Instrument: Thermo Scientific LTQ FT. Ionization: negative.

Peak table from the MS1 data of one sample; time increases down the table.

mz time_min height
597.055 9.11 3.9e5
789.083 9.11 8.2e4
613.016 9.11 7.3e4
627.985 9.11 3.5e4
805.052 9.11 3.3e4
1021.348 9.11 2.6e4
405.028 9.14 2.8e5
613.033 9.14 1.1e5
421.002 9.14 7.8e4
811.065 9.14 6.9e4
827.034 9.14 3.5e4
444.968 9.14 2.1e4
1019.064 9.14 2.1e4
619.038 9.17 6.9e4
635.013 9.17 4.5e4
427.011 9.17 2.0e4
611.072 9.22 3.4e4
633.054 9.22 2.9e4
627.034 9.22 2.3e4
649.030 9.22 2.0e4
419.044 9.28 1.0e5
435.018 9.28 3.1e4
647.070 9.31 2.6e4
411.078 9.34 3.3e4
205.035 9.36 1.0e5
433.060 9.42 9.2e4
449.034 9.42 2.8e4
375.055 9.65 4.7e4
317.049 9.68 3.7e4
875.329 10.17 2.9e4
348.103 10.17 2.1e4
629.184 10.25 9.8e4
554.146 10.55 2.4e4
411.078 10.62 4.2e5
433.060 10.62 4.1e5
205.035 10.62 2.4e5
639.103 10.62 1.4e5
661.085 10.62 1.1e5
449.034 10.62 7.9e4
655.080 10.62 5.3e4
867.129 10.62 4.9e4
883.097 10.62 4.2e4
677.060 10.62 4.2e4
861.111 10.62 3.2e4
173.009 10.62 2.7e4
455.042 10.62 2.7e4
819.433 10.62 2.6e4
473.000 10.62 2.1e4
1035.365 10.65 2.5e4
273.023 10.75 2.3e4
655.066 10.87 5.6e4
667.173 10.87 2.2e4
380.156 11.41 5.2e4
220.959 12.78 2.1e4
403.161 12.94 2.8e4
529.304 13.94 2.0e4
629.184 14.18 1.8e5
697.172 14.18 2.3e4
218.962 14.30 2.8e4
1028.351 14.67 3.3e4
403.161 14.70 1.9e5
471.149 14.70 3.1e4
443.193 15.32 2.7e4
342.088 15.32 2.1e4
225.062 15.74 2.1e4
403.161 16.52 7.2e4
443.193 16.76 1.9e5
511.181 16.76 3.4e4
663.164 16.76 2.1e4
341.088 16.87 7.7e4
477.162 17.03 4.5e4
249.088 17.03 2.2e4
407.173 17.03 2.1e4
271.070 17.06 2.4e4
371.099 17.20 5.0e4
323.135 17.20 3.0e4
285.062 17.20 2.4e4
436.219 18.04 3.1e4
387.167 18.40 4.2e4
401.110 19.01 5.8e4
371.099 19.28 1.1e5
325.093 19.28 7.5e4
393.081 19.28 3.6e4
545.063 19.28 3.4e4
651.195 19.28 3.3e4
679.190 19.31 5.6e4
309.119 19.31 2.2e4
353.088 19.34 1.8e5
713.268 19.34 2.0e4
573.058 19.38 2.6e4
707.185 19.41 2.8e4
421.076 19.44 3.5e4
399.094 19.44 2.2e4
387.166 19.50 2.9e5
455.154 19.50 4.2e4
341.088 19.50 3.9e4
741.263 19.53 6.1e4
775.342 19.53 3.5e4
607.137 19.53 3.2e4
763.245 19.53 2.3e4
789.321 19.53 2.2e4
447.151 19.58 1.2e5
755.242 19.58 2.2e4
621.116 19.58 2.1e4
431.120 20.39 3.1e4
389.065 20.54 3.0e4
707.184 20.57 6.2e5
702.199 20.57 5.1e4
353.088 20.59 7.9e5
729.166 20.59 2.2e5
421.076 20.59 1.4e5
399.094 20.59 1.0e5
573.058 20.59 1.0e5
191.056 20.59 7.6e4
375.070 20.59 7.2e4
595.040 20.59 5.2e4
483.047 20.59 2.2e4
411.047 20.59 2.1e4
724.181 20.59 2.1e4
489.063 20.59 2.0e4
387.167 20.88 5.1e4
567.194 20.92 3.7e4
335.135 20.92 2.1e4
325.093 20.95 2.9e4
427.183 20.99 3.1e4
387.166 21.34 1.4e5
455.154 21.34 2.5e4
569.210 21.73 2.3e4
220.959 21.84 2.6e4
431.193 21.88 2.1e5
605.158 21.88 3.4e4
499.181 21.91 3.4e4
389.182 22.11 2.9e4
355.104 22.30 8.1e4
401.109 22.30 3.3e4
353.088 22.34 4.6e4
385.115 22.41 2.6e4
418.209 22.75 3.5e4
218.962 22.84 4.0e4
491.141 23.07 6.4e4
461.167 23.71 3.3e4
439.183 23.97 3.1e4
509.225 24.31 2.1e4
403.161 24.55 6.2e4
431.193 25.00 2.1e4
418.209 25.04 4.0e4
377.182 25.15 7.9e4
741.191 25.39 4.0e4
760.827 25.47 3.7e4
693.353 25.56 2.3e4
760.827 25.77 2.3e4
741.189 26.11 3.8e5
855.185 26.11 3.1e4
1314.594 26.20 2.3e5
471.188 26.20 1.3e5
679.798 26.20 1.0e5
1382.591 26.20 6.8e4
539.175 26.20 3.5e4
691.158 26.20 2.6e4
693.352 26.42 1.2e5
348.103 26.50 3.1e4
577.252 26.84 2.3e4
359.135 27.30 5.0e4
218.962 27.46 3.6e4
1314.601 27.55 4.2e4
679.800 27.55 2.5e4
577.251 27.63 2.4e4
725.195 28.22 8.1e4
597.184 28.30 3.3e4
761.328 28.38 2.0e4
565.194 28.53 3.8e4
609.146 28.63 1.8e6
723.141 28.63 1.9e5
655.153 28.63 1.8e5
829.118 28.63 9.5e4
645.124 28.63 7.5e4
677.135 28.63 7.0e4
958.260 28.63 2.8e4
897.107 28.63 2.7e4
791.130 28.63 2.6e4
1219.305 28.63 2.5e4
785.112 28.63 2.1e4
760.826 28.80 1.3e5
794.820 28.80 2.8e4
286.950 28.87 2.0e4
1094.544 28.91 2.9e4
1312.583 29.15 2.2e4
417.177 29.26 3.5e4
373.187 29.26 2.1e4
471.187 29.29 5.7e4
218.962 29.33 4.8e4
220.959 29.39 3.0e4
688.803 29.39 2.8e4
1344.610 29.39 2.0e4
1304.558 29.49 2.5e4
713.791 29.84 1.1e5
1373.255 29.84 2.3e4
1376.514 29.84 2.1e4
1314.593 29.87 2.6e6
679.797 29.87 6.7e5
